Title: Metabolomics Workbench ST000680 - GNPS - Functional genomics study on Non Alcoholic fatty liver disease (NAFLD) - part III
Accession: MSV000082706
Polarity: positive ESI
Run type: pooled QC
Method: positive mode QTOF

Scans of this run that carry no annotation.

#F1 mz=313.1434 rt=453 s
149.026(999) 91.055(771) 205.086(402) 313.144(347) 187.031(71) 65.039(40) 239.071(40)

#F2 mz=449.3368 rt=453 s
449.337(999) 419.313(468) 59.064(416) 410.318(77) 410.308(64) 419.802(52) 162.950(32) 240.030(20)

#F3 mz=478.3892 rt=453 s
478.385(999) 88.113(907) 396.409(53)

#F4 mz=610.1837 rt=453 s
610.183(999) 575.500(520) 355.069(449) 313.272(232) 337.272(201) 281.048(114) 266.998(79) 221.083(78) 339.290(73) 311.257(71) 400.987(48) 415.034(33) 593.511(32)

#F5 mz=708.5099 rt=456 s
708.509(999) 663.451(635) 607.384(264) 551.321(209) 495.262(144) 439.199(33)

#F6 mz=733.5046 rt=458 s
733.506(999) 71.061(104) 393.292(29) 340.294(18) 592.588(16) 341.297(6)

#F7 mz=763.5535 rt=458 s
184.072(999) 101.106(743) 185.076(334) 664.447(254) 125.010(73)

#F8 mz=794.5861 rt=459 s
794.593(999) 132.135(155) 787.671(130) 735.606(80) 184.071(62) 115.084(26) 699.273(24) 611.594(15) 132.115(14)

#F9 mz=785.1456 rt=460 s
184.072(999)

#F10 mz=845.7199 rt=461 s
787.666(999) 845.716(239) 184.073(170)

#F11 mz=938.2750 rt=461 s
938.287(999) 429.084(257) 355.070(196) 371.099(172) 889.216(150) 445.118(143) 281.051(90) 266.998(82) 889.256(75) 237.080(57) 341.015(43) 903.279(24) 445.177(22) 341.005(19) 903.188(16) 371.121(15) 297.085(14)

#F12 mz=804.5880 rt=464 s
804.584(999) 385.273(152) 237.079(127) 420.322(74) 184.072(46) 663.576(44) 413.265(34) 414.269(31) 745.477(30) 755.203(28) 311.099(21) 621.473(17) 786.628(14) 621.501(13) 746.645(9) 494.369(8) 207.071(7) 605.608(7) 355.072(7) 746.613(7) 281.055(7) 755.183(6)
